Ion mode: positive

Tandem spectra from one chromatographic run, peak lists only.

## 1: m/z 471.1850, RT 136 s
mz,intensity
123.0817,4
185.0415,7
201.0422,6
203.0543,3
209.0787,5
234.0844,9
235.0865,6
277.1011,3
282.1380,3
283.1522,3
441.1725,4
442.1687,3
469.1660,15
471.1824,100

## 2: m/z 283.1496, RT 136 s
mz,intensity
85.0301,5
89.0629,4
149.0582,3
151.0439,3
183.0978,3
200.0912,3
201.0701,3
203.1046,3
247.1219,7
265.1115,3
265.1445,14
266.1437,3
281.1332,17
283.1515,100

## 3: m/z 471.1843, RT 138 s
mz,intensity
183.0617,3
219.0103,5
225.1013,4
234.0815,5
235.0904,6
259.0867,4
260.7447,7
281.1355,4
301.1700,5
334.0961,4
441.1721,4
468.1924,18
469.1996,16
471.1822,100

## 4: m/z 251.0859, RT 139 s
mz,intensity
105.0699,30
114.0221,40
116.9803,30
139.0409,48
154.0229,27
165.0072,29
169.1233,28
189.1326,32
190.1281,34
193.0600,41
201.0054,27
212.0617,26
236.0756,32
251.0880,100

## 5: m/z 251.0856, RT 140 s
mz,intensity
123.0700,35
157.0649,41
158.9890,37
181.9036,43
191.0635,41
191.0955,43
208.0677,40
210.0647,48
215.0633,44
232.0842,46
233.0763,100
234.1515,48
245.0705,62
251.0861,91

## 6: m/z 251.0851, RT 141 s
mz,intensity
98.9757,22
99.0441,24
131.0856,29
140.0791,31
167.0113,26
171.0002,33
183.0626,27
191.1085,27
191.1452,26
192.0612,24
201.0095,55
209.0548,28
221.0664,29
251.0868,100

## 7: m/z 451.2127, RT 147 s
mz,intensity
151.0372,6
182.0638,5
243.0622,5
254.0844,5
267.1679,7
277.1005,10
340.1711,5
343.1024,6
347.0992,7
380.2060,5
391.2790,5
393.2138,9
449.2244,9
451.2144,100

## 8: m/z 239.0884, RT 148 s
mz,intensity
99.0460,100
111.0583,80
117.0568,58
151.0356,62
151.1136,78
155.0685,58
165.0999,62
182.0776,76
191.1081,62
192.0766,60
211.9401,58
220.1152,80
223.1222,80
236.0833,76

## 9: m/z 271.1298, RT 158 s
mz,intensity
79.0542,65
117.0711,65
123.0838,92
135.0687,53
149.0936,57
151.0347,100
182.1095,78
196.0901,53
210.1345,59
218.1023,53
219.0589,63
224.1251,55
258.0566,96
269.1708,98

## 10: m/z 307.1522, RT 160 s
mz,intensity
81.0713,5
99.0433,7
121.0699,5
193.0554,5
201.0499,7
207.0384,5
237.0983,6
261.0797,5
265.0673,6
285.0309,5
291.1604,5
291.1925,5
305.1440,9
307.1530,100

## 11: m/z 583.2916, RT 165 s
mz,intensity
167.0695,2
181.0456,5
210.9889,2
249.1128,2
267.1575,5
286.0753,2
309.1651,2
339.1739,3
343.1025,3
525.2885,11
526.2972,5
580.2140,3
580.3336,2
583.2944,100

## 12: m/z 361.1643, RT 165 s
mz,intensity
137.0595,25
157.0646,26
161.0578,25
167.0708,39
181.0549,30
181.0839,77
189.0917,100
207.0979,23
255.0993,23
285.1106,30
317.1374,70
318.1425,23
343.1542,48
361.1695,54

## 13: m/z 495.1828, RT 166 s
mz,intensity
97.0296,2
123.0421,2
140.0473,3
142.0235,2
181.0488,100
182.0511,11
199.0567,8
265.1422,2
267.1531,18
325.0917,9
343.1017,12
433.1902,2
495.1826,31

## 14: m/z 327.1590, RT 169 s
mz,intensity
121.0636,9
131.0483,15
133.0646,31
134.0663,7
137.0593,100
151.0731,10
163.0746,53
171.0801,7
175.0755,7
295.1337,34
296.1342,10
325.1615,10
325.1972,15
327.1607,58

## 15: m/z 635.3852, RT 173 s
mz,intensity
89.0598,50
133.0850,32
137.0589,10
175.0915,10
177.1127,44
178.1145,14
221.1399,12
265.1688,11
307.1498,13
309.1628,12
337.1687,16
351.1730,18
353.2235,11
635.3896,100

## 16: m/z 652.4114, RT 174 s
mz,intensity
89.0597,28
133.0845,30
177.1137,14
181.0461,20
307.1523,23
309.1681,25
309.2079,15
313.1003,16
329.1313,13
343.1066,13
367.1710,18
367.2087,21
635.3768,43
652.4148,100

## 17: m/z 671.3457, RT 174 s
mz,intensity
181.0519,3
203.0973,3
211.0836,4
227.0569,3
279.0911,2
283.0854,2
310.1732,2
343.0880,2
481.1593,2
613.3489,17
614.3469,3
635.2865,2
669.2465,3
671.3443,100

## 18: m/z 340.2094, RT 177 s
mz,intensity
80.0546,39
87.0442,10
89.0584,88
95.0511,8
102.0678,26
124.0825,12
133.0870,100
146.0924,16
155.0992,64
177.1124,26
191.1004,12
221.1378,17
309.1235,10
338.2014,12

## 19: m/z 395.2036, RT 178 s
mz,intensity
89.0649,2
123.0420,3
163.0805,2
167.0700,18
168.0730,3
176.0781,2
195.1241,2
211.0967,5
370.1685,2
392.6977,2
393.1611,2
393.1864,4
393.2232,5
395.2033,100

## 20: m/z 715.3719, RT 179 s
mz,intensity
167.0787,4
193.0903,5
237.1171,4
305.0992,4
373.2201,4
390.1883,4
395.2021,4
396.1823,4
429.1566,4
503.1786,4
510.2119,4
657.3610,12
658.4075,4
715.3690,100

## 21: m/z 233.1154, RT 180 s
mz,intensity
112.0824,11
136.9484,7
146.0594,6
147.1155,8
153.0887,6
159.1207,9
162.0571,6
188.9313,8
194.0776,8
197.0595,7
213.0769,6
215.0892,10
217.0969,7
233.1136,100

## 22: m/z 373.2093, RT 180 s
mz,intensity
89.0603,88
102.0644,18
122.0656,18
133.0855,96
137.0593,25
144.0771,100
153.0520,21
166.0896,83
177.1102,36
188.1022,32
193.1591,24
210.1163,24
211.1666,84
232.1290,22

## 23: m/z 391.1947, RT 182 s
mz,intensity
80.0535,7
124.0778,7
147.0367,11
151.0392,11
207.0537,8
209.0235,6
232.1289,6
301.1748,6
309.1804,6
370.1683,7
371.1594,6
375.1236,6
389.1915,7
391.1911,100

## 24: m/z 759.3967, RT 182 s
mz,intensity
133.0866,9
181.0474,10
266.1412,4
341.1526,6
343.0997,5
351.1804,9
352.1821,5
409.2167,8
415.2530,5
628.7710,5
701.3950,20
702.3847,11
757.2241,10
759.3989,100

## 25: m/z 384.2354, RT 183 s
mz,intensity
80.0549,20
89.0595,56
102.0673,26
124.0773,21
133.0846,100
146.0928,12
155.0993,24
159.0772,7
177.1111,53
199.1273,13
221.1347,16
265.1693,8
382.1876,7
384.2368,9

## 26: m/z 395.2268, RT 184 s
mz,intensity
89.0589,100
133.0851,64
144.0770,55
155.1008,30
166.0910,69
177.1111,47
188.1033,69
210.1151,48
221.1358,21
232.1297,17
262.1559,44
384.2387,17
393.1852,14
393.2183,19

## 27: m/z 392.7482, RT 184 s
mz,intensity
80.0545,16
89.0587,100
133.0842,77
144.0764,61
155.0993,35
166.0890,47
177.1137,78
188.1022,53
199.1226,18
221.1390,37
243.1528,16
262.1552,20
384.2406,19
391.2084,54

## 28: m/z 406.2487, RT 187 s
mz,intensity
80.0545,8
89.0592,88
102.0685,21
124.0802,21
133.0852,100
134.0880,6
146.0941,15
155.0989,47
168.1062,6
177.1104,58
199.1227,16
221.1371,17
265.1671,7
406.2446,8

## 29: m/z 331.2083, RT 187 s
mz,intensity
125.0977,1
132.0335,1
150.0695,1
153.1049,1
167.1056,1
170.0526,1
181.0547,1
226.0612,1
243.1231,1
252.1315,1
278.1438,1
297.1660,1
329.1938,11
331.2089,100

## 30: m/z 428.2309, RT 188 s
mz,intensity
89.0577,4
133.0841,4
144.0779,9
166.0833,4
188.1034,7
210.1191,4
232.0683,2
232.1316,2
254.1433,5
417.2336,5
425.2240,7
425.7206,10
426.2185,6
428.2302,100

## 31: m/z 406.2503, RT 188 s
mz,intensity
89.0597,57
102.0637,47
133.0848,100
180.0759,32
199.0980,19
205.0819,18
243.1548,21
339.1239,19
355.1211,19
359.1411,18
387.1579,20
389.2078,25
404.2069,31
406.2521,18

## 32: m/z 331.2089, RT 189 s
mz,intensity
145.0499,1
181.0474,1
329.1920,10
331.2089,100

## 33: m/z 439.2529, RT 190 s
mz,intensity
89.0598,100
124.0801,17
133.0850,82
144.0771,62
155.0975,24
166.0899,68
177.1107,57
188.1017,41
199.1245,24
210.1188,51
221.1382,28
232.1273,18
437.1781,15
437.2503,22

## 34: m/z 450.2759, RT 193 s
mz,intensity
80.0550,10
89.0592,70
102.0673,10
111.0722,8
124.0796,17
133.0849,100
146.0909,8
155.1000,34
177.1116,63
199.1251,31
221.1392,17
309.1866,7
447.2232,8
450.2791,8

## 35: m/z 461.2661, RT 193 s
mz,intensity
89.0586,100
133.0849,97
144.0753,39
155.0972,31
165.0896,11
166.0896,55
177.1118,35
178.1143,14
188.1027,23
210.1116,19
221.1364,45
232.1317,16
243.1528,12
265.1600,12

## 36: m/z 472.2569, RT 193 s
mz,intensity
89.0585,13
133.0841,12
166.0910,8
177.1086,4
254.1413,6
406.1930,3
411.2001,3
461.2659,3
461.2898,3
461.7780,4
469.2529,22
469.7479,9
470.2552,6
472.2570,100

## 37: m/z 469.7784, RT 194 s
mz,intensity
89.0562,44
133.0827,53
166.0885,30
177.1078,22
188.1018,37
232.1288,33
365.1488,16
439.7644,18
450.2646,14
461.2521,16
461.2876,15
461.7699,13
467.2650,100
468.2630,40

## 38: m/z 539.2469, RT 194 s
mz,intensity
117.0732,6
133.0887,7
167.0300,7
169.0549,6
189.0888,6
287.0146,6
443.1759,6
477.2444,10
478.2531,10
505.3094,7
536.3130,6
537.2402,24
537.3002,17
539.2498,100

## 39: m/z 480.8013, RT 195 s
mz,intensity
80.0552,18
89.0586,100
133.0853,75
144.0742,31
155.1004,24
166.0906,40
177.1121,47
188.1029,28
199.1257,27
210.1172,23
221.1348,30
232.1315,15
243.1503,16
479.2496,55

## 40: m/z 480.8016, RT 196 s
mz,intensity
89.0582,75
117.0921,14
133.0854,90
144.0746,24
155.0962,45
166.0922,31
177.1103,100
188.1040,25
199.1291,22
210.1163,29
221.1414,42
265.1666,20
478.2548,27
479.2292,54

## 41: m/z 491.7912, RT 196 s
mz,intensity
89.0584,90
133.0833,45
144.0743,85
166.0904,66
169.0835,39
177.1105,64
188.1030,56
199.1264,100
210.1104,41
472.2886,38
483.2782,91
489.2124,44
489.2459,42
490.2345,40

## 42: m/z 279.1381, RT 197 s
mz,intensity
115.0571,8
131.0435,8
145.0178,9
169.1118,7
191.2022,7
211.0745,39
212.0806,7
219.0776,7
225.0931,24
232.1699,21
237.0924,11
237.1084,10
277.1727,9
279.1410,100

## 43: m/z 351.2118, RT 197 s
mz,intensity
109.0624,3
121.0615,2
125.0396,3
133.0610,3
173.0975,2
176.0565,2
183.1003,2
235.0908,7
293.1726,5
333.2063,8
334.2068,2
339.0963,3
349.2025,14
351.2139,100

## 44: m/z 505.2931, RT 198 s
mz,intensity
89.0578,74
133.0846,100
144.0753,58
166.0903,43
177.1113,72
188.1030,79
199.1253,29
210.1157,45
221.1371,35
232.1288,40
243.1497,14
254.1408,13
263.1482,13
502.2584,15

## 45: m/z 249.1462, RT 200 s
mz,intensity
95.0452,14
99.0824,9
129.1267,9
136.0613,8
169.0684,9
183.0632,10
191.1084,8
206.0785,10
212.0513,10
218.1213,12
225.1379,8
233.1168,10
240.1228,9
249.1457,100

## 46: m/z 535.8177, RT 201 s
mz,intensity
89.0595,67
133.0850,67
144.0792,23
166.0879,25
177.1180,25
188.1024,34
232.1319,23
254.1418,23
295.6953,18
513.7831,16
527.3044,100
527.8083,31
533.2810,26
535.8179,69

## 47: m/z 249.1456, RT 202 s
mz,intensity
109.0639,6
111.1187,5
117.0715,6
124.1147,5
145.1117,7
173.9903,5
175.1116,5
181.0880,6
187.0824,6
193.1029,6
207.0857,10
217.1061,5
231.1438,6
249.1445,100

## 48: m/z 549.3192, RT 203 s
mz,intensity
89.0588,100
133.0846,95
144.0770,26
166.0880,45
175.0946,21
177.1121,81
178.1165,18
188.1044,35
210.1181,48
232.1269,31
235.0851,18
243.1528,33
546.2938,18
549.3219,19

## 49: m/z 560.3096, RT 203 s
mz,intensity
89.0598,10
133.0840,9
144.0822,4
166.0918,8
177.1138,5
232.1287,6
254.1457,5
549.3187,8
549.8208,7
557.3002,9
557.8244,9
558.2666,4
558.3418,3
560.3100,100

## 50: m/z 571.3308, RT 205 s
mz,intensity
89.0604,69
133.0847,63
144.0779,20
166.0887,19
177.1112,94
184.0731,100
188.1023,43
199.1255,32
210.1163,20
221.1376,28
232.1301,49
254.1492,16
568.3028,25
569.3220,24

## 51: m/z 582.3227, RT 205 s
mz,intensity
89.0587,6
133.0836,5
184.0731,6
188.1040,5
210.1177,4
254.1423,3
340.1227,3
571.3300,14
571.8314,4
579.3179,10
579.8426,14
580.3093,3
580.3477,8
582.3225,100

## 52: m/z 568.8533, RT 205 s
mz,intensity
89.0596,47
133.0852,55
144.0754,14
166.0898,41
177.1132,24
184.0730,72
188.1025,19
199.1249,14
210.1142,28
221.1344,22
232.1325,29
254.1433,27
276.1521,15
567.3027,100

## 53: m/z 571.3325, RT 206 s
mz,intensity
87.0458,12
89.0597,39
131.0689,12
133.0847,100
166.0915,16
175.0986,13
177.1133,36
184.0730,71
185.0809,12
188.1035,33
210.1179,25
221.1375,11
232.1305,31
569.3251,18

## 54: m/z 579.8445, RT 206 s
mz,intensity
89.0615,88
133.0874,88
144.0778,45
153.0551,41
166.0909,48
177.1103,100
184.0709,47
221.1361,72
232.1228,39
331.1776,47
571.3342,90
571.8339,38
577.2725,56
579.8441,92

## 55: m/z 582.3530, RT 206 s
mz,intensity
89.0590,83
90.0628,11
124.0782,13
133.0845,100
155.0992,27
166.0900,12
177.1121,87
199.1259,61
221.1378,43
243.1535,14
265.1655,16
571.3383,16
572.3354,12
579.3112,14

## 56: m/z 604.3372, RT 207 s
mz,intensity
89.0604,6
166.0874,6
177.1127,6
221.1396,5
229.1098,4
265.1426,4
276.1556,6
593.3375,10
593.8456,9
601.3196,9
601.3548,5
601.8495,19
602.3564,12
604.3334,100

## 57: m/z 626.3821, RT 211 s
mz,intensity
80.0543,3
87.0429,3
133.0854,9
177.1101,12
199.1233,4
221.1383,6
243.1483,6
245.9405,3
456.9904,3
541.0087,12
622.0224,9
623.0317,100
623.3442,3
624.0322,21

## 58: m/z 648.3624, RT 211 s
mz,intensity
89.0604,6
133.0856,10
188.1045,6
205.0463,6
221.1319,6
232.1171,5
240.1133,6
321.1676,8
644.8311,10
645.2959,8
645.3521,10
645.8859,35
646.3796,8
648.3629,100

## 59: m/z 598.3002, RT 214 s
mz,intensity
125.0009,3
184.0733,100
185.0755,3
187.0773,3
299.1224,3
307.1628,3
321.1590,3
371.2087,3
453.2237,3
595.3004,7
595.3636,13
596.2985,4
596.3611,9
598.2955,47

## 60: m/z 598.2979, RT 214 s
mz,intensity
181.0511,11
184.0734,100
185.0745,5
299.1107,11
320.1796,5
321.1695,8
323.1429,6
455.2113,5
595.2745,9
595.3007,12
595.3408,17
596.2819,9
596.3326,11
598.3005,83
